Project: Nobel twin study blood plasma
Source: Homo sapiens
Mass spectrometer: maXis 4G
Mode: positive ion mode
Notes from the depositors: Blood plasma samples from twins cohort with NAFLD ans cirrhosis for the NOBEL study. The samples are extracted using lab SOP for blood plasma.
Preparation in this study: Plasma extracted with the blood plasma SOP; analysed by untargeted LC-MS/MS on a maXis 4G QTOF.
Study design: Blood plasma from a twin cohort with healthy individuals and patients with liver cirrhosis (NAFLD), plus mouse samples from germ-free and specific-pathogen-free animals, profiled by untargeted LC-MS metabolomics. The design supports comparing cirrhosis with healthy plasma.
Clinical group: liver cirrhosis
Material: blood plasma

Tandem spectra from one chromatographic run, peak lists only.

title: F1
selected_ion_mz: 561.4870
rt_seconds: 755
#M/Z	INTENSITY
561.489	1.00
559.463	0.21
559.292	0.09
545.477	0.05
543.484	0.18
520.526	0.06
477.389	0.05
438.308	0.05
434.413	0.06
433.398	0.12
421.207	0.05
417.377	0.05
405.374	0.07
403.316	0.05
389.352	0.06
321.276	0.13
307.264	0.11
282.270	0.05
210.164	0.08
209.149	0.06
195.139	0.06
191.179	0.07
184.072	0.06
179.186	0.06
179.151	0.07
173.131	0.08
171.125	0.06
163.108	0.08
161.135	0.05
151.110	0.06
149.134	0.07
133.102	0.05
125.133	0.06
121.099	0.06
109.103	0.05
81.071	0.08

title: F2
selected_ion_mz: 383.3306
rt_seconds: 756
#M/Z	INTENSITY
383.333	1.00
381.254	0.10
377.767	0.04
372.743	0.04
340.355	0.04
338.337	0.08
299.273	0.04
277.201	0.04
271.161	0.04
248.246	0.18
247.240	0.04
237.192	0.04
237.115	0.04
236.241	0.04
216.110	0.04
208.142	0.04
206.090	0.04
188.964	0.04
185.010	0.05
175.109	0.09
173.104	0.04
171.117	0.07
164.147	0.04
163.111	0.04
161.968	0.05
152.157	0.05
148.085	0.06
145.099	0.04
135.116	0.08
129.070	0.04
123.115	0.04
121.061	0.05
111.118	0.04
97.106	0.04
97.062	0.03
83.084	0.04

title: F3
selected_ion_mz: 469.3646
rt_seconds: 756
#M/Z	INTENSITY
469.364	1.00
467.402	0.12
467.226	0.09
467.207	0.06
466.433	0.08
462.490	0.08
453.337	0.15
452.844	0.06
451.015	0.07
450.713	0.10
449.432	0.10
432.342	0.08
431.778	0.07
424.258	0.10
422.208	0.12
421.198	0.13
421.134	0.06
416.364	0.08
410.179	0.12
408.142	0.13
392.195	0.08
391.356	0.12
390.082	0.08
385.926	0.06
361.167	0.08
318.280	0.09
278.790	0.10
261.112	0.06
235.135	0.12
233.160	0.14
209.077	0.10
184.072	0.29
180.083	0.10
167.070	0.08
124.998	0.10
107.085	0.08

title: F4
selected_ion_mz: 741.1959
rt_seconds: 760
#M/Z	INTENSITY
505.121	0.06
504.104	0.11
503.107	0.22
431.093	0.04
430.090	0.05
429.088	0.09
416.035	0.04
415.036	0.08
361.035	0.04
359.029	0.11
355.073	0.19
344.977	0.04
341.019	0.09
327.966	0.04
324.985	0.04
301.063	0.13
300.072	0.05
299.061	0.43
285.008	0.06
282.055	0.06
281.055	0.13
269.978	0.04
265.012	0.05
248.991	0.04
239.096	0.09
225.042	0.11
221.086	0.04
208.033	0.04
207.032	0.07
185.079	0.04
184.074	1.00
167.056	0.12
149.044	0.10
125.135	0.04
125.001	0.07
104.107	0.05

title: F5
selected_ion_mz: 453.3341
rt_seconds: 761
#M/Z	INTENSITY
453.335	1.00
451.755	0.07
451.226	0.10
450.354	0.06
450.294	0.10
450.241	0.07
437.347	0.09
434.768	0.07
433.212	0.04
431.692	0.05
430.724	0.06
423.741	0.05
422.203	0.04
418.186	0.04
410.696	0.04
396.172	0.04
380.746	0.06
375.883	0.05
337.172	0.04
333.160	0.06
323.154	0.05
320.227	0.05
318.791	0.06
312.088	0.05
310.304	0.05
261.894	0.06
259.130	0.05
205.048	0.09
190.894	0.04
188.041	0.07
187.037	0.62
186.009	0.04
184.078	0.07
151.146	0.05
131.154	0.05
109.100	0.06

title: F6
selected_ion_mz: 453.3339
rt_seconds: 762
#M/Z	INTENSITY
453.336	1.00
451.303	0.03
435.817	0.03
435.270	0.03
433.399	0.03
422.815	0.03
419.203	0.04
293.185	0.03
256.178	0.03
225.180	0.03
206.050	0.03
188.042	0.10
187.036	0.82
186.958	0.03
126.998	0.03
124.089	0.03
109.109	0.03
107.057	0.03
85.101	0.03

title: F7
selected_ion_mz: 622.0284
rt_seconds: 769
#M/Z	INTENSITY
622.030	1.00
620.501	0.08
619.501	0.08
619.430	0.05
619.270	0.04
540.001	0.08
537.320	0.03
478.990	0.03
476.014	0.04
475.990	0.05
450.983	0.03
415.992	0.03
391.978	0.03
391.191	0.03
386.140	0.04
381.166	0.03
365.120	0.04
339.253	0.09
331.953	0.06
329.956	0.04
281.169	0.03
274.931	0.04
273.909	0.03
267.942	0.08
254.955	0.04
247.931	0.04
243.940	0.06
231.997	0.03
229.919	0.05
226.911	0.04
223.932	0.04
208.920	0.03
204.999	0.03
190.902	0.03
189.103	0.05
184.042	0.03

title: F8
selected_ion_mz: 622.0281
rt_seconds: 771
#M/Z	INTENSITY
622.029	1.00
620.397	0.05
619.497	0.11
619.416	0.06
619.379	0.04
558.014	0.05
541.011	0.06
540.014	0.08
539.499	0.05
455.991	0.05
371.965	0.04
339.118	0.04
337.132	0.04
331.950	0.08
331.892	0.04
331.132	0.04
311.950	0.07
309.770	0.04
292.007	0.04
290.927	0.04
289.939	0.06
286.929	0.05
274.929	0.11
268.984	0.04
265.953	0.05
256.934	0.04
248.918	0.05
245.944	0.05
229.923	0.04
229.048	0.04
228.907	0.10
227.923	0.08
219.210	0.04
157.983	0.04
123.094	0.04
101.982	0.06

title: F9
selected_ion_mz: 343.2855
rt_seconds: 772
#M/Z	INTENSITY
341.254	0.14
341.192	0.06
341.148	0.09
314.080	0.07
303.923	0.05
295.944	0.06
293.943	0.07
284.073	0.06
276.133	0.07
265.274	0.10
264.892	0.05
264.272	0.32
264.232	0.05
264.208	0.04
257.267	0.04
236.231	0.11
234.076	0.05
233.898	0.05
229.057	0.06
227.966	0.07
225.137	0.05
224.174	0.07
219.206	0.07
199.100	0.03
186.173	0.07
185.076	0.11
184.204	0.05
184.073	1.00
150.066	0.06
141.087	0.06
130.999	0.09
124.994	0.07
87.042	0.07
86.094	0.19
81.071	0.09
80.943	0.09

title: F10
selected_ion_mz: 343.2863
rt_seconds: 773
#M/Z	INTENSITY
343.282	0.15
341.272	0.16
341.148	0.06
341.096	0.06
331.141	0.03
328.185	0.06
325.252	0.04
299.079	0.07
275.160	0.09
268.276	0.08
267.267	0.05
266.145	0.05
265.275	0.14
264.269	0.98
256.265	0.06
248.243	0.06
241.899	0.03
236.255	0.11
236.237	0.09
224.173	0.05
207.883	0.06
185.073	0.12
184.074	1.00
125.001	0.10
110.095	0.04
95.084	0.05
93.072	0.08
86.094	0.08
82.065	0.11
80.948	0.06

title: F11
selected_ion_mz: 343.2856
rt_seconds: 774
#M/Z	INTENSITY
341.260	0.08
341.199	0.08
322.011	0.08
321.838	0.09
311.059	0.06
301.124	0.06
297.893	0.07
297.067	0.08
279.889	0.06
276.980	0.08
267.803	0.03
265.273	0.17
264.271	0.95
264.053	0.06
251.906	0.07
250.253	0.08
249.211	0.10
233.899	0.08
231.128	0.12
197.043	0.08
191.886	0.10
191.092	0.03
186.981	0.04
185.072	0.09
184.073	1.00
174.857	0.07
173.984	0.07
165.100	0.09
155.993	0.08
150.093	0.04
125.003	0.07
86.096	0.09
82.066	0.08

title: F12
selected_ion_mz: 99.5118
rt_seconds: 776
#M/Z	INTENSITY
98.000	0.28
97.009	0.96
90.951	0.16
89.002	0.13
88.003	1.00
78.995	0.18

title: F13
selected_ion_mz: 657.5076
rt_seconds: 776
#M/Z	INTENSITY
657.507	1.00
655.326	0.05
654.468	0.04
643.550	0.03
627.445	0.03
623.453	0.06
620.440	0.04
615.393	0.05
581.367	0.04
555.476	0.05
551.333	0.04
404.211	0.03
402.189	0.04
401.196	0.06
393.257	0.03
356.277	0.03
353.259	0.04
343.227	0.09
325.214	0.05
319.230	0.04
304.207	0.04
300.737	0.04
298.898	0.04
237.061	0.04
224.097	0.04
221.152	0.03
203.098	0.06
199.088	0.04
199.024	0.03
184.073	0.03
171.015	0.05
163.039	0.04
154.067	0.04
140.985	0.04
138.060	0.04
137.081	0.03

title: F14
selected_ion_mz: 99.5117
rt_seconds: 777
#M/Z	INTENSITY
98.005	0.14
97.009	1.00
92.946	0.14
89.004	0.07
88.005	0.84
83.998	0.18
78.997	0.76

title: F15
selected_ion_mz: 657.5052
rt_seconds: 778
#M/Z	INTENSITY
657.511	1.00
631.383	0.04
619.420	0.06
618.397	0.04
617.387	0.07
616.418	0.04
595.677	0.04
553.452	0.04
495.243	0.05
422.175	0.03
419.270	0.04
375.255	0.07
347.184	0.04
343.222	0.04
339.291	0.05
337.168	0.05
325.203	0.05
319.955	0.04
319.225	0.04
301.208	0.07
299.306	0.04
293.077	0.05
259.139	0.04
255.214	0.05
220.051	0.05
207.096	0.04
205.142	0.04
186.994	0.05
174.993	0.04
171.088	0.06
165.924	0.07
161.132	0.07
152.062	0.05
151.980	0.04
101.069	0.06
80.056	0.04

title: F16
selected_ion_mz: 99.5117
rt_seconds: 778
#M/Z	INTENSITY
97.999	0.14
97.008	0.50
89.004	0.14
88.003	1.00
83.996	0.11
78.997	0.16

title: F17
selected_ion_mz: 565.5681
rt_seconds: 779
#M/Z	INTENSITY
565.569	0.57
327.339	0.15
313.319	0.03
311.312	0.27
310.311	0.97
309.325	0.22
300.311	0.03
299.308	0.13
283.283	0.20
282.280	1.00
281.296	0.14

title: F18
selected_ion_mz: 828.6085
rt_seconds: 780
#M/Z	INTENSITY
828.614	0.04
825.487	0.04
811.602	0.03
810.601	0.13
809.596	0.05
808.585	0.10
305.982	0.05
185.076	0.06
184.072	1.00
146.981	0.03
124.999	0.06

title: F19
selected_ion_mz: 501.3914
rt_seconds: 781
#M/Z	INTENSITY
501.392	1.00
499.424	0.05
499.374	0.10
499.273	0.06
498.281	0.03
492.315	0.02
463.466	0.02
447.276	0.02
446.947	0.02
432.105	0.03
419.189	0.03
411.042	0.02
361.229	0.02
342.752	0.03
335.207	0.02
302.171	0.02
276.120	0.02
260.057	0.03
236.042	0.02
233.085	0.08
229.111	0.02
201.058	0.04
201.003	0.03
199.060	0.02
192.147	0.03
184.888	0.02
179.061	0.03
177.110	0.03
166.835	0.02
162.904	0.02
149.133	0.02
145.050	0.03
137.049	0.03
122.104	0.03
109.100	0.02
80.948	0.06

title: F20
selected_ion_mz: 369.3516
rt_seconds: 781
#M/Z	INTENSITY
369.353	1.00
367.207	0.11
367.174	0.14
367.060	0.08
355.069	0.17
327.128	0.11
309.205	0.11
287.269	0.08
266.999	0.13
265.013	0.09
258.228	0.12
243.209	0.13
215.179	0.08
205.201	0.09
188.112	0.19
175.156	0.14
165.098	0.09
163.151	0.09
161.179	0.10
148.121	0.09
147.109	0.25
145.098	0.18
137.132	0.08
136.119	0.08
133.102	0.09
125.131	0.11
123.114	0.08
123.040	0.08
119.088	0.22
109.102	0.24
109.029	0.11
95.087	0.10
93.074	0.11
91.054	0.10
86.899	0.18
83.086	0.17

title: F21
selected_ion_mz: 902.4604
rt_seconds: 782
#M/Z	INTENSITY
902.463	0.76
900.552	0.09
899.749	0.08
899.703	0.09
806.593	0.07
645.376	0.08
527.163	0.08
520.182	0.11
515.083	0.09
482.248	0.08
412.447	0.10
383.962	0.09
369.350	0.12
341.120	0.07
320.218	0.08
306.992	0.08
306.699	0.09
305.978	1.00
303.996	0.09
295.962	0.09
289.981	0.10
274.893	0.09
264.067	0.09
246.898	0.08
242.906	0.09
239.087	0.09
231.909	0.07
202.931	0.08
196.077	0.11
184.073	0.50
176.062	0.09
165.136	0.08
146.979	0.23
140.914	0.08
104.106	0.16
102.093	0.16

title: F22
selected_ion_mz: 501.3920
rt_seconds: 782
#M/Z	INTENSITY
501.387	1.00
499.484	0.07
499.370	0.61
499.298	0.10
493.458	0.05
476.314	0.04
469.475	0.11
464.497	0.08
458.001	0.05
430.093	0.07
416.042	0.05
412.196	0.06
330.979	0.04
293.137	0.05
257.005	0.11
255.113	0.07
251.124	0.09
233.076	0.30
223.120	0.06
223.098	0.04
216.988	0.09
209.085	0.03
183.912	0.06
158.989	0.10
149.098	0.08
143.111	0.11
137.045	0.10
89.060	0.11

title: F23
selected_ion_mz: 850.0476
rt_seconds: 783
#M/Z	INTENSITY
850.047	0.12
836.625	0.06
834.600	0.05
809.004	0.08
808.002	0.81
675.992	0.06
668.528	0.04
667.528	0.06
665.530	0.03
563.969	0.05
359.026	0.04
246.923	0.04
229.923	0.04
227.919	0.03
185.078	0.09
184.073	1.00
124.999	0.09
86.095	0.03

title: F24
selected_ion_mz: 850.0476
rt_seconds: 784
#M/Z	INTENSITY
850.039	0.13
836.595	0.04
834.603	0.07
809.999	0.04
808.994	0.10
808.001	0.93
675.983	0.04
667.524	0.03
563.968	0.04
297.932	0.03
185.074	0.04
184.073	1.00
146.983	0.04
124.998	0.03

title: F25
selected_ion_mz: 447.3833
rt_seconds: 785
#M/Z	INTENSITY
447.385	0.82
430.378	0.16
429.370	0.46
401.377	0.06
205.122	0.08
191.105	0.04
181.085	0.06
166.093	0.13
165.091	1.00
163.111	0.03
163.075	0.32
139.075	0.03
136.083	0.05
135.079	0.28
107.085	0.03

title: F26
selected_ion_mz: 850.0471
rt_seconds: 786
#M/Z	INTENSITY
850.045	0.15
835.598	0.06
834.599	0.14
808.993	0.15
808.002	0.88
675.974	0.06
563.970	0.03
319.934	0.03
185.074	0.06
184.073	1.00
146.983	0.04
124.998	0.07
86.093	0.04

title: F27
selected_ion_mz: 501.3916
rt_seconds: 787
#M/Z	INTENSITY
501.393	1.00
499.401	0.05
498.461	0.03
498.385	0.03
486.360	0.02
481.321	0.02
477.384	0.02
467.249	0.03
462.325	0.02
461.336	0.04
449.062	0.02
423.167	0.02
412.268	0.03
384.211	0.03
361.259	0.03
346.975	0.02
329.164	0.02
313.055	0.02
247.909	0.02
238.126	0.03
237.112	0.02
235.094	0.43
232.785	0.02
225.041	0.02
203.105	0.03
183.017	0.03
179.068	0.02
177.167	0.03
163.147	0.03
149.064	0.03
149.043	0.02
137.007	0.04
135.117	0.02
124.087	0.03
121.016	0.02
97.102	0.03

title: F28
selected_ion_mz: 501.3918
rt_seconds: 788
#M/Z	INTENSITY
501.391	1.00
499.486	0.02
499.379	0.04
499.287	0.02
499.232	0.02
498.448	0.02
498.378	0.04
496.388	0.02
493.319	0.02
471.999	0.02
462.469	0.02
461.330	0.02
441.257	0.02
379.714	0.02
379.191	0.02
351.179	0.02
347.264	0.02
311.103	0.02
247.174	0.02
236.103	0.03
235.092	0.42
235.035	0.02
217.022	0.01
212.022	0.02
210.773	0.02
197.232	0.02
197.076	0.02
178.997	0.02
175.056	0.01
171.014	0.02
160.890	0.02
139.106	0.02
139.090	0.02
113.121	0.02
109.063	0.02
86.095	0.02

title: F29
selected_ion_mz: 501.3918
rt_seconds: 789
#M/Z	INTENSITY
501.391	1.00
499.397	0.05
498.371	0.02
480.713	0.05
476.406	0.02
457.446	0.02
455.926	0.02
435.015	0.04
415.267	0.02
402.096	0.01
385.185	0.03
375.310	0.03
361.269	0.02
312.144	0.03
302.821	0.07
297.073	0.03
292.204	0.01
290.089	0.03
285.815	0.02
284.077	0.03
262.881	0.03
236.096	0.09
235.093	0.21
216.189	0.01
191.074	0.02
190.904	0.05
181.086	0.02
155.084	0.03
153.090	0.02
121.011	0.02
80.946	0.03

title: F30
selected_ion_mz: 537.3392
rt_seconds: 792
#M/Z	INTENSITY
537.339	1.00
535.475	0.07
535.324	0.04
535.263	0.04
535.205	0.05
489.809	0.13
477.284	0.04
471.792	0.04
442.279	0.05
408.791	0.04
385.855	0.04
381.805	0.04
336.785	0.04
306.255	0.05
284.822	0.05
283.270	0.04
282.279	0.11
281.303	0.04
266.054	0.05
265.106	0.05
260.780	0.04
257.206	0.06
256.264	0.04
243.107	0.05
214.054	0.05
203.056	0.04
200.103	0.05
190.870	0.04
190.008	0.04
176.094	0.04
176.065	0.04
161.092	0.05
156.077	0.04
155.113	0.05
153.054	0.04
123.039	0.04

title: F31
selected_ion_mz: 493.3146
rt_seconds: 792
#M/Z	INTENSITY
493.314	1.00
491.437	0.05
491.304	0.07
489.803	0.05
471.799	0.04
458.278	0.04
456.468	0.05
437.110	0.04
432.353	0.04
418.297	0.03
415.772	0.05
406.199	0.05
381.241	0.03
344.706	0.03
339.010	0.04
336.793	0.06
335.298	0.06
334.971	0.03
331.957	0.03
320.069	0.04
293.125	0.05
282.820	0.05
266.289	0.04
245.887	0.04
231.201	0.04
230.121	0.06
201.862	0.03
186.212	0.03
184.077	0.07
168.067	0.05
163.058	0.04
137.061	0.04
126.063	0.04
117.955	0.04
111.042	0.04
80.947	0.04

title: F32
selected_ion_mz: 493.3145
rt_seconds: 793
#M/Z	INTENSITY
493.314	1.00
491.335	0.05
490.164	0.05
487.780	0.04
465.774	0.03
453.792	0.04
453.336	0.04
448.032	0.04
439.173	0.03
418.197	0.03
413.105	0.03
404.832	0.05
393.755	0.03
380.797	0.05
360.014	0.03
359.135	0.03
327.195	0.03
315.810	0.05
301.116	0.04
298.820	0.03
292.075	0.03
284.821	0.03
284.783	0.04
282.820	0.04
279.127	0.03
225.081	0.03
218.075	0.03
215.089	0.04
203.850	0.03
202.863	0.04
199.003	0.03
197.012	0.03
187.148	0.04
184.077	0.03
138.983	0.05
97.062	0.05

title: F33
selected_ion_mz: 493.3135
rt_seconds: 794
#M/Z	INTENSITY
493.313	1.00
491.441	0.06
491.383	0.06
491.312	0.05
491.277	0.05
491.211	0.04
489.810	0.13
449.184	0.06
435.372	0.05
434.222	0.06
427.216	0.04
417.140	0.04
404.322	0.05
397.797	0.04
389.197	0.05
382.177	0.05
351.077	0.06
342.727	0.04
324.785	0.04
303.172	0.05
302.820	0.06
301.291	0.06
295.157	0.05
289.689	0.06
287.139	0.08
274.804	0.05
252.093	0.05
237.103	0.04
233.982	0.05
218.042	0.07
195.977	0.05
187.036	0.04
179.103	0.04
139.070	0.05
125.133	0.04
95.085	0.06

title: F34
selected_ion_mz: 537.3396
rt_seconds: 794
#M/Z	INTENSITY
537.340	1.00
535.501	0.04
535.320	0.05
523.412	0.04
508.787	0.04
487.083	0.04
476.284	0.03
472.184	0.03
469.924	0.03
426.801	0.05
417.260	0.04
413.815	0.04
411.388	0.03
408.792	0.05
379.806	0.04
330.354	0.04
319.016	0.04
318.840	0.05
318.795	0.05
312.299	0.03
303.257	0.03
297.937	0.05
294.803	0.04
282.279	0.05
282.049	0.03
281.294	0.07
274.800	0.04
255.013	0.03
246.012	0.04
229.975	0.04
214.889	0.04
206.899	0.03
190.903	0.06
166.047	0.03
139.108	0.04
82.945	0.06

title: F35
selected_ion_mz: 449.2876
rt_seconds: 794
#M/Z	INTENSITY
449.289	1.00
447.386	0.10
447.262	0.06
447.227	0.05
446.420	0.05
439.933	0.04
430.371	0.08
429.378	0.13
428.848	0.05
401.379	0.06
375.203	0.05
365.331	0.06
357.672	0.06
347.113	0.05
342.775	0.11
334.770	0.05
307.195	0.06
284.803	0.09
277.108	0.07
245.844	0.06
215.091	0.08
213.053	0.04
204.181	0.04
199.024	0.05
191.187	0.04
190.894	0.04
190.095	0.06
187.038	0.08
183.098	0.06
181.085	0.05
179.104	0.06
174.990	0.09
139.074	0.07
135.079	0.05
114.136	0.06
101.072	0.05

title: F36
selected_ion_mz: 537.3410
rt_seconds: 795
#M/Z	INTENSITY
537.339	1.00
515.021	0.04
507.807	0.03
494.939	0.03
492.816	0.03
489.820	0.04
489.757	0.04
486.765	0.03
475.499	0.05
461.758	0.03
444.812	0.03
415.348	0.03
408.305	0.03
405.234	0.03
387.819	0.04
381.226	0.03
381.180	0.03
369.056	0.03
363.791	0.03
319.808	0.03
287.780	0.03
283.280	0.09
282.280	0.12
253.873	0.03
233.822	0.03
231.061	0.03
217.800	0.03
208.896	0.03
208.871	0.04
207.209	0.04
191.179	0.03
190.873	0.03
189.791	0.03
171.062	0.04
167.052	0.03
85.067	0.04

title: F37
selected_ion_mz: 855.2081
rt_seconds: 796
#M/Z	INTENSITY
855.206	1.00
853.681	0.06
852.597	0.05
852.279	0.05
851.677	0.08
851.606	0.07
851.494	0.09
834.610	0.07
668.541	0.05
587.564	0.05
521.138	0.07
446.125	0.06
445.124	0.09
430.086	0.08
374.103	0.05
373.096	0.20
372.099	0.13
371.096	0.17
360.028	0.10
359.021	0.06
357.068	0.11
356.075	0.15
355.072	0.26
305.987	0.15
301.056	0.06
300.066	0.10
299.064	0.24
297.082	0.09
286.006	0.14
285.011	0.15
281.049	0.08
250.961	0.05
225.056	0.07
223.063	0.06
184.073	0.53
86.093	0.06

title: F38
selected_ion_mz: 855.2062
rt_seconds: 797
#M/Z	INTENSITY
855.208	1.00
853.705	0.05
851.657	0.05
851.603	0.08
666.474	0.04
447.115	0.10
446.114	0.04
445.122	0.11
431.081	0.06
430.092	0.08
373.096	0.17
372.108	0.11
371.104	0.18
359.025	0.09
358.066	0.08
357.068	0.10
356.072	0.23
355.073	0.22
343.014	0.04
341.019	0.04
325.982	0.04
305.981	0.13
301.059	0.07
299.061	0.13
286.007	0.07
285.009	0.06
283.048	0.06
282.048	0.04
268.987	0.04
267.001	0.07
226.043	0.06
225.046	0.05
224.065	0.04
223.062	0.11
207.028	0.04
184.072	0.49

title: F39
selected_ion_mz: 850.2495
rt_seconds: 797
#M/Z	INTENSITY
808.001	0.37
667.553	0.08
667.524	0.09
573.493	0.09
519.140	0.12
446.126	0.16
445.119	0.21
429.093	0.11
375.084	0.08
374.094	0.07
373.099	0.19
372.100	0.29
371.103	0.64
361.035	0.08
359.030	0.22
357.069	0.14
356.072	0.28
355.069	1.00
343.017	0.08
305.980	0.10
300.063	0.11
299.062	0.34
297.079	0.23
287.003	0.12
286.007	0.07
285.009	0.31
283.047	0.10
281.049	0.30
268.986	0.10
266.997	0.42
225.041	0.25
224.065	0.07
223.066	0.20
207.030	0.24
184.073	0.82
146.984	0.07

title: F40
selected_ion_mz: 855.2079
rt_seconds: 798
#M/Z	INTENSITY
855.212	1.00
852.498	0.04
851.593	0.09
809.992	0.04
447.116	0.09
446.120	0.08
445.128	0.08
373.093	0.15
372.099	0.19
371.106	0.24
361.023	0.07
360.031	0.08
359.062	0.06
359.028	0.08
357.072	0.09
356.069	0.20
355.068	0.12
342.025	0.06
305.985	0.09
301.057	0.05
300.064	0.06
299.062	0.32
297.081	0.04
285.012	0.08
282.055	0.06
281.045	0.10
268.982	0.05
267.002	0.11
225.041	0.13
224.070	0.05
223.063	0.10
184.074	0.39
149.045	0.05
124.999	0.05
104.105	0.08
85.103	0.06
